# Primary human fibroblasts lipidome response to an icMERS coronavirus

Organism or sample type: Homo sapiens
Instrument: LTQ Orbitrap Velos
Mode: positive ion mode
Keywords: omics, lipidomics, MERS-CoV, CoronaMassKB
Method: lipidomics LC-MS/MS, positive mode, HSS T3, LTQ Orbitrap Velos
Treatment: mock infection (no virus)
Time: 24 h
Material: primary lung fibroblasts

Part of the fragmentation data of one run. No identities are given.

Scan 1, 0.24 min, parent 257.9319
75.998 27, 85.997 15, 95.122 18, 106.989 44, 112.112 17, 112.923 18, 141.074 29, 197.172 47, 216.848 30, 223.221 36, 228.908 17, 240.088 100, 241.287 98

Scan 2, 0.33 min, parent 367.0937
117.145 14, 138.882 15, 213.081 15, 229.100 9, 237.081 14, 278.995 17, 283.053 34, 284.198 12, 306.144 20, 308.384 40, 309.055 100, 309.729 13, 327.107 15, 331.347 22, 338.954 16, 340.113 67, 349.033 39, 351.161 14

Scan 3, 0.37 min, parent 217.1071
65.011 6, 97.005 6, 150.186 6, 151.040 10, 155.036 47, 157.057 25, 157.988 15, 160.987 21, 171.155 11, 173.094 82, 176.101 8, 191.943 7, 199.003 100, 200.048 14

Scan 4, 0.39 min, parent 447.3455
85.075 16, 98.927 14, 141.022 65, 149.106 8, 149.927 5, 151.159 6, 225.011 6, 233.124 5, 250.990 11, 289.236 26, 306.377 8, 307.251 43, 342.997 7, 350.977 5, 398.209 9, 429.142 24, 431.096 100, 438.249 9

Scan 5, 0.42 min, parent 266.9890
95.081 20, 111.137 12, 125.146 29, 131.008 23, 147.137 21, 155.121 36, 169.208 15, 184.952 15, 200.224 13, 205.147 12, 208.085 11, 209.222 12, 211.069 61, 231.198 16, 232.055 10, 235.117 14, 249.235 100, 250.131 11

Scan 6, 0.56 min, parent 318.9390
126.117 5, 205.971 4, 213.146 6, 229.204 6, 246.942 10, 260.970 10, 273.202 5, 274.993 7, 276.788 10, 283.291 11, 289.038 6, 300.982 100, 302.123 12

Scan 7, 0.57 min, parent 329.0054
174.976 10, 177.105 6, 184.911 5, 235.180 8, 251.040 26, 252.096 5, 253.021 100, 268.956 12, 285.202 4, 291.035 9, 310.268 6, 311.143 8

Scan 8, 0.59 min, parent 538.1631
281.084 24, 283.158 20, 300.775 12, 307.095 5, 361.160 5, 366.929 6, 440.268 5, 453.121 5, 503.493 5, 504.360 6, 505.231 54, 506.461 8, 520.727 35, 521.398 100

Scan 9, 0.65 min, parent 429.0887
142.094 15, 165.193 15, 239.196 9, 270.094 13, 289.223 13, 311.364 15, 317.654 11, 319.038 29, 332.332 12, 341.065 100, 341.897 11, 359.166 48, 369.231 21, 371.249 19, 385.115 11, 402.173 19, 411.189 23, 412.196 11

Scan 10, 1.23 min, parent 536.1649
90.089 6, 149.045 62, 163.902 6, 167.055 12, 169.047 6, 221.084 15, 223.064 7, 239.095 8, 281.051 100, 299.061 90, 326.966 13, 341.019 13, 344.976 33, 359.030 12, 401.405 6, 415.035 20, 422.268 6, 456.382 6

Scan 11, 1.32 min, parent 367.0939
123.069 5, 281.202 7, 306.977 6, 308.959 100, 322.080 4, 325.036 9, 326.155 6, 331.319 6, 339.119 5, 340.178 26, 349.121 18

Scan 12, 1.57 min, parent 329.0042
99.028 10, 174.910 9, 185.113 7, 191.190 7, 193.246 7, 209.167 5, 222.990 5, 249.307 6, 251.071 61, 253.017 100, 265.257 6, 269.016 13, 310.339 7, 311.140 12, 321.229 8

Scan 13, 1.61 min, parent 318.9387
138.956 8, 167.185 11, 208.943 8, 232.998 15, 246.131 10, 255.184 9, 273.218 10, 276.074 9, 291.330 8, 293.178 17, 300.976 100, 302.130 6

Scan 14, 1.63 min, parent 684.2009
281.153 8, 341.224 18, 355.225 28, 359.266 4, 400.284 9, 429.129 100, 438.097 5, 445.241 9, 566.333 8, 625.519 5

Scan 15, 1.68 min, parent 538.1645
281.033 16, 282.154 8, 283.084 33, 299.043 5, 300.338 6, 301.240 10, 471.932 6, 505.103 73, 520.337 23, 521.271 100

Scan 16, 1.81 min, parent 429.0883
98.981 5, 187.031 5, 269.054 4, 270.203 16, 289.293 6, 305.268 5, 315.284 11, 317.354 5, 318.967 58, 341.103 100, 359.022 32, 368.737 11, 383.384 7, 385.197 10, 411.068 39, 411.903 5

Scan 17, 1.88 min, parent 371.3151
128.962 48, 147.038 17, 177.211 7, 221.042 5, 227.033 5, 241.096 17, 268.254 54, 275.194 6, 286.094 8, 355.131 100

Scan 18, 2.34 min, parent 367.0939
139.184 12, 197.208 9, 251.257 6, 269.122 8, 283.009 4, 293.285 11, 307.136 14, 309.085 100, 323.098 6, 325.175 10, 337.155 23, 340.235 53, 349.395 8

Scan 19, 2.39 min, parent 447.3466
85.038 22, 99.126 8, 141.136 31, 148.942 6, 289.204 44, 289.869 4, 307.254 19, 343.100 7, 387.170 9, 405.112 11, 415.925 4, 429.124 17, 430.195 15, 431.119 100

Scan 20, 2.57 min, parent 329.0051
175.063 12, 176.973 6, 183.191 7, 210.156 9, 242.763 6, 251.078 93, 253.078 100, 257.263 5, 269.073 10, 271.256 11, 283.073 4, 293.261 6, 294.255 7, 311.126 10, 312.180 5

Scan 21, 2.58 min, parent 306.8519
148.897 23, 169.101 12, 172.027 5, 177.084 17, 196.126 27, 226.941 20, 246.976 11, 251.154 12, 259.203 8, 262.123 10, 263.229 8, 288.226 23, 289.226 100

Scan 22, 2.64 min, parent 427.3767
111.000 8, 129.034 12, 185.204 16, 203.223 8, 251.275 6, 269.226 100, 287.210 51, 295.255 5, 315.265 26, 329.206 8, 347.188 11, 368.303 7, 369.298 43, 382.209 9, 391.362 7, 392.323 5, 409.130 12, 410.236 13

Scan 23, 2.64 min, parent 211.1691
95.118 12, 113.014 7, 137.049 10, 151.019 5, 155.087 4, 165.180 56, 175.206 26, 179.216 9, 183.091 5, 193.139 100

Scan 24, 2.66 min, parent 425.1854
96.096 11, 108.062 13, 160.042 100, 214.835 13, 217.063 17, 241.154 15, 286.889 13, 311.933 14, 335.106 26, 355.832 12, 357.155 13, 357.940 15, 367.129 36

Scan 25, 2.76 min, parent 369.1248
114.017 5, 160.015 100, 161.026 65, 162.019 66, 208.086 22, 209.095 17, 233.096 4, 234.062 5, 336.142 23, 337.170 16

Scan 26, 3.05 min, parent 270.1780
136.062 100, 137.065 32, 138.068 11, 166.167 5, 210.157 9

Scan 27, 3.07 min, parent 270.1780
136.017 11, 137.040 6, 137.984 5, 180.004 4, 190.180 5, 206.076 14, 208.141 6, 210.115 14, 224.110 11, 234.108 37, 252.140 100

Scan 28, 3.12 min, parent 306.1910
97.103 32, 101.069 15, 109.042 12, 115.138 73, 124.973 52, 143.052 30, 165.095 41, 169.160 47, 201.135 14, 214.942 24, 225.181 27, 232.151 78, 243.187 96, 251.103 29, 261.174 32, 271.175 11, 288.272 100, 289.327 69

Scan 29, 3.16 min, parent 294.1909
99.050 6, 101.024 43, 121.017 25, 123.015 46, 130.994 12, 181.144 45, 220.081 33, 230.997 100, 249.242 5, 276.176 81, 277.193 21

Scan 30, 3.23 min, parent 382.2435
94.988 6, 97.056 4, 101.135 5, 113.086 4, 131.068 9, 157.082 4, 269.324 5, 285.251 8, 308.217 17, 319.296 13, 337.350 12, 364.258 100, 365.338 13

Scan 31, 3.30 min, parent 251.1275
128.953 8, 149.060 20, 205.122 36, 233.117 100, 251.125 52

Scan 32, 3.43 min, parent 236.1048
97.088 7, 178.063 12, 179.107 1, 219.102 18, 236.105 100

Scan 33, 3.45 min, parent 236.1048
97.136 12, 159.182 4, 178.096 5, 208.198 8, 219.162 100

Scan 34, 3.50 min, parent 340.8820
112.122 4, 128.953 100, 162.049 7, 194.894 5, 234.917 31, 272.724 4, 279.700 4, 340.879 9

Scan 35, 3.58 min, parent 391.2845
113.085 22, 148.961 100, 167.009 27, 261.149 19, 279.200 94

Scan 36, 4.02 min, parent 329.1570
122.950 12, 125.115 4, 136.979 26, 138.040 5, 181.031 15, 183.034 29, 195.100 15, 197.115 35, 239.111 7, 251.006 7, 253.093 14, 255.093 100, 269.117 5, 311.128 8

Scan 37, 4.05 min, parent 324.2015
100.883 21, 140.143 100, 142.929 16, 223.216 23, 236.132 20, 256.128 21

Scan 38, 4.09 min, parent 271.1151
74.105 6, 97.084 5, 101.096 7, 112.992 47, 123.027 12, 124.989 8, 137.081 21, 139.107 13, 156.187 11, 167.147 10, 169.173 17, 171.162 49, 181.162 12, 197.037 81, 225.212 100, 239.239 7, 253.245 47, 254.295 24

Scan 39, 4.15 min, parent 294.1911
97.897 37, 97.963 39, 101.059 57, 123.081 100, 146.961 37, 217.214 49, 226.070 42, 236.865 36, 261.130 42, 280.114 39

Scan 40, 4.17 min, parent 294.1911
96.974 5, 99.106 7, 101.073 49, 113.058 8, 115.070 11, 121.102 23, 122.972 45, 131.050 17, 141.076 5, 181.077 35, 213.223 10, 220.106 28, 231.070 100, 236.190 6, 237.209 6, 249.145 44, 276.106 74, 277.149 16

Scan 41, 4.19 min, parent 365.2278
98.036 10, 101.012 10, 111.982 15, 113.098 20, 115.014 11, 123.049 15, 136.058 12, 155.996 13, 168.020 14, 169.070 12, 174.098 13, 233.953 10, 252.172 27, 291.211 10, 301.864 44, 319.384 16, 329.239 11, 347.345 100

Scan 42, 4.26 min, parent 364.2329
97.035 22, 109.107 22, 113.029 40, 115.004 32, 123.007 49, 127.068 23, 154.989 26, 157.003 25, 169.087 51, 195.022 19, 211.033 20, 251.063 45, 267.088 20, 288.116 19, 290.167 34, 301.181 71, 346.367 100, 347.295 65

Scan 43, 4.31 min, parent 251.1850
59.023 11, 117.010 37, 135.022 4, 175.065 32, 193.106 7, 233.081 100

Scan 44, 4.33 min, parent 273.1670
90.037 5, 115.115 5, 149.192 8, 155.089 4, 161.049 5, 163.062 7, 171.127 5, 174.039 5, 183.152 8, 201.231 11, 213.106 8, 215.929 8, 226.267 5, 227.247 15, 237.206 8, 255.153 36, 256.217 100

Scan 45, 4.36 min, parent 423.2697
137.013 29, 185.042 19, 233.289 22, 237.272 23, 255.222 31, 267.166 25, 295.222 15, 329.341 38, 335.353 18, 336.365 22, 342.128 21, 347.264 100, 349.214 29, 360.236 34, 364.201 16, 365.334 70, 405.384 99, 414.810 21

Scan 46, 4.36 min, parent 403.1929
123.041 62, 137.057 47, 139.073 9, 179.104 9, 181.083 33, 183.063 24, 195.099 36, 197.078 82, 197.114 17, 211.094 32, 237.109 7, 255.120 77, 255.155 7, 271.115 31, 271.152 8, 311.181 7, 329.157 56, 403.196 100

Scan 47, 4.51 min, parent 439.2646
112.998 16, 157.066 32, 193.134 19, 196.224 25, 222.009 38, 285.234 24, 291.243 25, 307.178 37, 323.142 19, 341.275 43, 363.384 84, 367.207 16, 379.442 53, 381.376 49, 393.393 54, 403.439 25, 404.104 21, 421.353 100

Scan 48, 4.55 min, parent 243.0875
138.111 15, 140.181 4, 141.142 7, 171.167 4, 183.167 55, 185.171 6, 225.185 26, 226.152 100

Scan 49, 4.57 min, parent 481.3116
122.998 10, 157.018 36, 181.187 6, 213.035 7, 215.077 8, 271.082 7, 295.338 7, 329.293 6, 353.270 20, 361.225 7, 369.227 61, 387.252 65, 405.318 100, 421.327 11, 423.446 45, 436.323 12, 463.351 28, 472.675 6

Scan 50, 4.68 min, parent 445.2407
123.075 5, 136.970 10, 181.137 21, 183.002 5, 195.093 77, 197.141 8, 239.138 15, 253.149 62, 255.181 17, 289.243 5, 297.239 8, 311.302 58, 313.234 42, 341.184 7, 371.300 95, 385.314 24, 427.510 11, 429.169 100

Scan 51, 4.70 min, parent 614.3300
184.083 5, 509.494 11, 537.328 26, 564.500 18, 565.381 100, 580.516 95, 582.336 40

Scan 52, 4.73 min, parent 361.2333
137.032 26, 155.104 21, 173.069 19, 179.164 24, 195.137 76, 197.117 59, 213.232 56, 229.257 37, 245.114 20, 269.279 100, 287.163 74, 298.266 46, 300.946 26, 327.255 16, 329.383 16, 343.232 43, 344.192 28, 352.358 26

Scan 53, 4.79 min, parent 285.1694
107.085 9, 137.060 12, 151.075 21, 151.148 25, 155.069 10, 165.091 22, 175.147 9, 183.065 36, 197.080 16, 203.143 12, 211.096 16, 211.169 17, 221.153 18, 223.169 9, 239.164 100, 249.147 13, 267.159 61, 285.167 84

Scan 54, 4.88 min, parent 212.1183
72.095 9, 114.089 14, 123.027 12, 138.093 72, 138.974 34, 142.124 51, 149.963 14, 152.113 22, 155.080 12, 195.058 100

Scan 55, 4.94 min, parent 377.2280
112.999 21, 133.024 13, 163.127 12, 191.109 16, 210.217 21, 216.756 13, 229.063 20, 256.217 13, 275.237 15, 280.260 32, 296.185 18, 314.272 42, 317.342 38, 332.401 66, 333.253 30, 341.393 18, 359.393 100, 360.345 35

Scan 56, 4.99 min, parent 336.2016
85.121 14, 97.068 13, 99.082 23, 101.115 21, 139.168 43, 140.137 18, 141.109 28, 157.053 22, 183.207 25, 215.208 22, 236.093 22, 262.320 36, 273.250 49, 295.190 16, 318.260 100, 319.257 56, 321.343 14, 327.723 30

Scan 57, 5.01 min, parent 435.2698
113.016 18, 120.910 21, 154.927 25, 253.132 21, 315.251 28, 320.827 27, 351.144 17, 354.002 16, 372.290 59, 374.976 29, 377.374 20, 379.230 19, 387.460 22, 390.289 78, 417.373 100, 418.101 36, 423.757 20, 427.137 17

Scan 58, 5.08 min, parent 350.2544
163.125 22, 193.081 21, 284.116 22, 292.203 100

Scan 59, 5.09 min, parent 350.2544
98.028 10, 108.051 11, 139.163 18, 144.983 12, 155.156 9, 220.185 17, 249.194 13, 251.071 11, 259.217 10, 269.139 9, 271.283 11, 276.296 16, 287.208 49, 292.236 100, 305.291 19, 318.243 9, 332.268 77, 333.249 47

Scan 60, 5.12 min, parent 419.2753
127.151 6, 237.220 5, 254.876 7, 271.152 22, 274.933 9, 293.305 10, 325.325 10, 327.363 10, 331.283 10, 345.181 7, 348.357 6, 359.303 5, 361.322 9, 363.249 100, 374.341 20, 401.251 24, 402.979 7, 410.898 10
